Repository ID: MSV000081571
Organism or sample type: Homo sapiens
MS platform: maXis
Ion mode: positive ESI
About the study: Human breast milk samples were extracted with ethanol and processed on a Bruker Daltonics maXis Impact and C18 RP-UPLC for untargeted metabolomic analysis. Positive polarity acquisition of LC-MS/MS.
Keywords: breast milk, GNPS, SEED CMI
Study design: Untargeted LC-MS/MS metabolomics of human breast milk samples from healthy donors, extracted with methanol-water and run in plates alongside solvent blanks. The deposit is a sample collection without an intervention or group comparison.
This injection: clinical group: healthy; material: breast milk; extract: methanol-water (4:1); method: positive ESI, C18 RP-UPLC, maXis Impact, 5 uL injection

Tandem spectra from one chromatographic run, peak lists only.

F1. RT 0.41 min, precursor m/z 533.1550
strong (>30%): 362.0959 353.0928 191.0380 272.0650 263.0592
medium (5-30%): 281.0710 200.0441 182.0326 321.0510 344.0873 279.0389 261.0275 363.0627
weak (<5%): 381.0682 354.0945

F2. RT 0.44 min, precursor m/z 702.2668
strong (>30%): 362.0970 163.0598
medium (5-30%): 325.1119 145.0490 353.0910 365.1044 272.0652 281.0684
weak (<5%): 363.0999 343.1247

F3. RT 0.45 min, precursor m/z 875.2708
strong (>30%): 362.0967
medium (5-30%): 533.1547 363.1004 353.0905
weak (<5%): 533.6571

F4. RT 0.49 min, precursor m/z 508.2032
strong (>30%): 120.0799 166.0863
medium (5-30%): 365.1076 149.0600 121.0832 204.0849

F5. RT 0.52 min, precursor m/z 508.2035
strong (>30%): 120.0804 166.0855
medium (5-30%): 365.1060 149.0587 131.0484
weak (<5%): 121.0837 145.0490 167.0901

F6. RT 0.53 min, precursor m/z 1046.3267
strong (>30%): 362.0957 533.1562
medium (5-30%): 365.1032 533.6543 534.1503 363.0989 325.1121 343.1248 163.0603

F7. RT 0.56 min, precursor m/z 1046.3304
strong (>30%): 362.0964 533.1548
medium (5-30%): 533.6519 365.1042 534.1566 363.0958
weak (<5%): 325.1147

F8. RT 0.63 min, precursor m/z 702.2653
strong (>30%): 362.0966 163.0602
medium (5-30%): 353.0918 365.1049 325.1162 272.0634 145.0517 363.0988 354.0919 281.0718
weak (<5%): 321.0486

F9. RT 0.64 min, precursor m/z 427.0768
strong (>30%): 279.0363 261.0261 170.9962
medium (5-30%): 189.0028 219.0187 179.0226 280.0391 198.0133 237.0323 365.1025 203.0215 158.9954 108.0395 195.0041 177.0054 160.0032 140.9848 186.0717

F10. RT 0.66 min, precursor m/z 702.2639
strong (>30%): 362.0960 163.0591
medium (5-30%): 365.1019 353.0906 325.1153 145.0476 272.0668 363.0966 343.1241 344.0835
weak (<5%): 281.0700

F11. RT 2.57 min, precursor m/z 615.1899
strong (>30%): 337.1041
medium (5-30%): 338.1092 301.0727

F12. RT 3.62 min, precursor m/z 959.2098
strong (>30%): 286.1754
medium (5-30%): 211.1436 183.1479 287.1787 189.1216 858.9041 385.2504 863.1433 930.4064 212.1471 190.1241
weak (<5%): 143.1654 672.3009 888.6790

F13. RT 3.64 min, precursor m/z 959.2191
strong (>30%): 286.1762 211.1428
medium (5-30%): 287.1807 183.1492 143.1167 858.9039 189.1191 171.1144 385.2461
weak (<5%): 887.9252 184.1585 171.0795 284.1638

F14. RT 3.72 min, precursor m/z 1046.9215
strong (>30%): 286.1754
medium (5-30%): 211.1441 157.1339 183.1479 86.0986 129.1017 878.9467 955.9634 927.9534 385.2457 1044.1024 990.4694 1009.6837 994.0993 287.1850 785.4604 955.6870 966.8735

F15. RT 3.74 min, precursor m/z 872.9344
strong (>30%): 286.1746 157.1342 211.1442 183.1512
medium (5-30%): 86.0982 244.0896 228.1687 185.1264 189.1227 287.1796 428.2197 585.3405 132.9786 343.1577 185.0974 736.3991 499.2811 688.4056

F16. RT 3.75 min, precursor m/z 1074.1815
strong (>30%): 286.1750 211.1444 287.1811
medium (5-30%): 183.1475 897.0615 940.4398 564.8199 385.2478 86.0976 979.1242 940.0999 504.7409 987.4193 862.7303 525.9866 902.4246 902.1236 903.0167

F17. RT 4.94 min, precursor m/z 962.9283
strong (>30%): 226.1176 211.1434 183.1507
medium (5-30%): 436.2547 410.2348 453.2419 340.1560 354.1729 227.1255 226.1533 323.1706 282.1797 624.3721 697.3616 101.0701 511.2844 716.3486 120.0803

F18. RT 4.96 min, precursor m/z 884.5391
strong (>30%): 226.1177 211.1446 183.1481
medium (5-30%): 226.1539 340.1650 500.2822 136.0751 198.1249 339.2004 115.0869 245.1294 268.1646 436.2597 354.1783 227.1093 624.3747 511.2885 323.1675

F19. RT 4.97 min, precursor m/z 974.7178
strong (>30%): 226.1180 183.1485 211.1438
medium (5-30%): 198.1242 323.1709 436.2514 268.1677 354.1765 410.2424 197.1262 453.2427 136.0737 473.2395 318.1442 227.1205 507.2234 169.1323 470.2459

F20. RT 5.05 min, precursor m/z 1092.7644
strong (>30%): 226.1183 183.1480 211.1433
medium (5-30%): 436.2537 453.2424 217.1305 136.0756 410.2356 268.1642 354.1777 198.1208 624.3735 197.1295 181.0981 578.3001 169.0977 323.1709 282.1801

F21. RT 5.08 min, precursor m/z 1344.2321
strong (>30%): 226.1183 211.1430 436.2594 453.2450 183.1472 340.1638
medium (5-30%): 511.2827 410.2363 169.0948 268.1602 572.8224 227.1229 261.1250 624.3654 367.2312 198.1218 282.1816 323.1718

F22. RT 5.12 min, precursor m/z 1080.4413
strong (>30%): 226.1167 323.1722 436.2547 624.3735 183.1491 1059.6187 211.1431
medium (5-30%): 340.1622 203.1193 327.1698 511.2904 169.1348 422.2400 198.1239 197.1271 598.2945 200.1385 507.2219

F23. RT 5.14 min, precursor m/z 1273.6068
strong (>30%): 226.1170 211.1440
medium (5-30%): 480.3145 268.1702 183.1458 323.1695 410.2377 436.2539 261.1201 473.2450 624.3610 1143.6559 397.2314 169.1376 136.0735 324.2241 228.1306 311.2089

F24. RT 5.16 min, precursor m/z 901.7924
strong (>30%): 226.1177 183.1483 211.1442 203.1205 323.1718
medium (5-30%): 436.2565 197.1279 198.1245 169.1316 354.1758 507.2231 226.1557 511.2912 453.2454 598.3072 327.1691 836.5174 136.0753

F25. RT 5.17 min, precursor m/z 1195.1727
strong (>30%): 226.1184 268.1274 399.2213 381.2133 211.1444 286.1373 436.2561 183.1481 624.3699 327.1607
medium (5-30%): 511.2846 1059.6128 1143.6583 198.1227 226.1553 354.1768 470.2390 598.3024

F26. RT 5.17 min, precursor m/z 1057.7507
strong (>30%): 226.1180 183.1486 211.1431
medium (5-30%): 203.1196 323.1738 198.1218 354.1771 169.1338 624.3693 226.1528 836.5153 227.1207 511.2827 155.1171 436.2519 507.2224 438.3095 309.1562

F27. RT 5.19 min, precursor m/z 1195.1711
strong (>30%): 226.1182 268.1271 436.2540 183.1496 381.2121 286.1399 399.2223 211.1425 598.3027 1143.6454
medium (5-30%): 511.2867 470.2401 624.3772 185.0915 507.2245 323.1669 453.2472 440.2526

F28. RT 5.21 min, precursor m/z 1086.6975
strong (>30%): 226.1179 211.1438 381.2126 183.1479 286.1395 268.1288 436.2534 399.2235 511.2876
medium (5-30%): 323.1698 354.1791 624.3712 327.1670 1059.6177 309.1574 453.2406 325.1849 371.2261

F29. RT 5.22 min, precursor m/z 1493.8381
strong (>30%): 226.1196 436.2573 268.1287 399.2221 323.1671 511.2833 381.2124 286.1418 371.2276
medium (5-30%): 183.1454 327.1660 211.1401 598.2951 624.3751 1061.2544 1143.6388 437.2575 698.3746

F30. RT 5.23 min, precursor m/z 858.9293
strong (>30%): 226.1182 183.1499
medium (5-30%): 110.0731 198.1251 211.1433 115.0863 200.1391 233.1291 323.1681 226.1551 453.2415 309.1564 470.2460 136.0735 354.1755 227.1075 355.1880 624.3771

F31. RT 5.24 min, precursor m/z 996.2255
strong (>30%): 226.1174 183.1485 211.1453 624.3671 198.1241
medium (5-30%): 286.1389 399.2245 436.2534 354.1773 268.1285 323.1740 101.0703 511.2847 381.2135 448.2286 327.1647 598.3080 110.0714

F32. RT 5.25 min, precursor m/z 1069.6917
strong (>30%): 226.1191 183.1484 436.2528 211.1460
medium (5-30%): 323.1711 354.1728 268.1642 511.2944 598.3023 410.2408 280.1667 507.2250 470.2411 86.0950 453.2497 640.3675 327.1657 625.3647

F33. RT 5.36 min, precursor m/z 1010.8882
strong (>30%): 226.1178 268.1660 211.1429
medium (5-30%): 367.2309 183.1492 323.1705 624.3754 507.2272 309.1605 630.3304 511.2900 579.3336 217.1346 453.2546 436.2540 392.2274 959.5228 340.1798

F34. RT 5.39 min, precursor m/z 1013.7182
strong (>30%): 226.1169 183.1518 211.1440
medium (5-30%): 460.2213 136.0763 624.3596 198.1221 323.1736 354.1805 566.3400 349.1871 340.1813 436.2544 227.1286 452.2824 342.1551 473.2346 390.2434

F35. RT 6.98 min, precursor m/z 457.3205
strong (>30%): 275.1534
medium (5-30%): 239.1376 293.1609 257.1399 276.1602 119.9939 219.9223 298.1708 264.9438 311.1753 250.9676 119.9598 319.1909 423.1401 260.9319 216.9733 277.1800 335.8892

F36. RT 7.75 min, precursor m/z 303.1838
strong (>30%): 303.1830
medium (5-30%): 285.1776 286.1737 267.1665 173.0077 127.0140 212.2451 242.1279
weak (<5%): 134.9919 247.0907 106.0657 111.0802 256.1765

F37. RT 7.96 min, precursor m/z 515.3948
strong (>30%): 331.2148 223.0497 350.2586 231.1427 387.2427 313.2050
medium (5-30%): 332.2200 167.0217 405.2530 295.1993 131.0009 240.1482 313.2730 388.2455 112.0282 149.0160 185.0295 314.2050

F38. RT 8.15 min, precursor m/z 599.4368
strong (>30%): 337.2056 355.2172
medium (5-30%): 338.2141 320.2041 356.2179 319.1958 303.2148 339.2916
weak (<5%): 339.2095 147.1201 337.2635 172.0399

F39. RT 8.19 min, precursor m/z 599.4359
strong (>30%): 337.2061
medium (5-30%): 319.1944 356.2176 355.2204 338.2069 184.0783 312.2029 289.9667 180.9647 182.0289 279.0381 377.0318
weak (<5%): 233.1493 413.2945 581.0250 258.0213 412.2979 264.2719

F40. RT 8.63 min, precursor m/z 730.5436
strong (>30%): 184.0744
medium (5-30%): 339.2949 367.3214 340.2917 185.0775
weak (<5%): 265.2458

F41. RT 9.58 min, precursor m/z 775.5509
strong (>30%): 184.0745 387.2921
medium (5-30%): 390.2679 563.3790 447.2898 679.4606 505.3311 233.1751 359.0364 331.2102 292.3047 117.0919 388.2864 621.4170 633.5859 635.5336 445.2768 305.2877

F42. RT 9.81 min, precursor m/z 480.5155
strong (>30%): 480.5161
medium (5-30%): 228.2328 256.2836 105.0737 254.0492 253.0457
weak (<5%): 125.0808 284.3070 337.2800 214.0468 112.0881 239.2415 149.1399 184.0718 272.0530 339.8205 100.0733 310.1191

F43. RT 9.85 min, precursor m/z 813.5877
strong (>30%): 184.0727
medium (5-30%): 491.4180 795.5661 447.2933 186.1198 233.1884 99.0836 737.4974 87.0428 157.1196 796.5601 206.1364 564.3723 185.0765 184.1018 471.1440 117.0712 621.4126

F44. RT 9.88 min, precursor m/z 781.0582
strong (>30%): 184.0734
medium (5-30%): 475.2882 175.1350 649.4194 591.3752 417.2523 765.4974 341.1958 533.3271 707.4566 233.1736 117.0981 99.0849 355.0773 115.0773 185.0777 203.1354 650.4221

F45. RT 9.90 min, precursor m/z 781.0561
strong (>30%): 184.0736
medium (5-30%): 591.3752 533.3291 175.1344 707.4707 115.0749 765.4960 197.1130 475.2864 649.4340 118.0957 592.3760 359.2639 233.1750 417.2550 185.0768 708.4611 203.1343

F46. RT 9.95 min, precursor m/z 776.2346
strong (>30%): 355.0722 299.0614 359.0291 223.0644
medium (5-30%): 356.0753 285.0102 371.1042 357.0703 303.0227 429.0916 361.0287 341.0218 300.0641 266.9973 225.0443 360.0248 373.0805 281.0528

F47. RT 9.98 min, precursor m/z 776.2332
strong (>30%): 355.0710 359.0283 299.0616 356.0690
medium (5-30%): 357.0680 223.0669 285.0123 225.0427 360.0275 429.0920 373.0776 371.1036 281.0550 341.0150 445.1143 300.0611 431.0845 297.0851

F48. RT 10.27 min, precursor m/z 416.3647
strong (>30%): 151.0752
medium (5-30%): 416.3665 191.1071 152.0803 150.0690 177.0902 192.1112
weak (<5%): 163.1107 122.0752

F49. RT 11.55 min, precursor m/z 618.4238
strong (>30%): 618.4172 539.9993 477.9914 147.0861 149.0929 264.2697 119.0311 535.0732 145.9943 212.9249 167.1071 400.0800
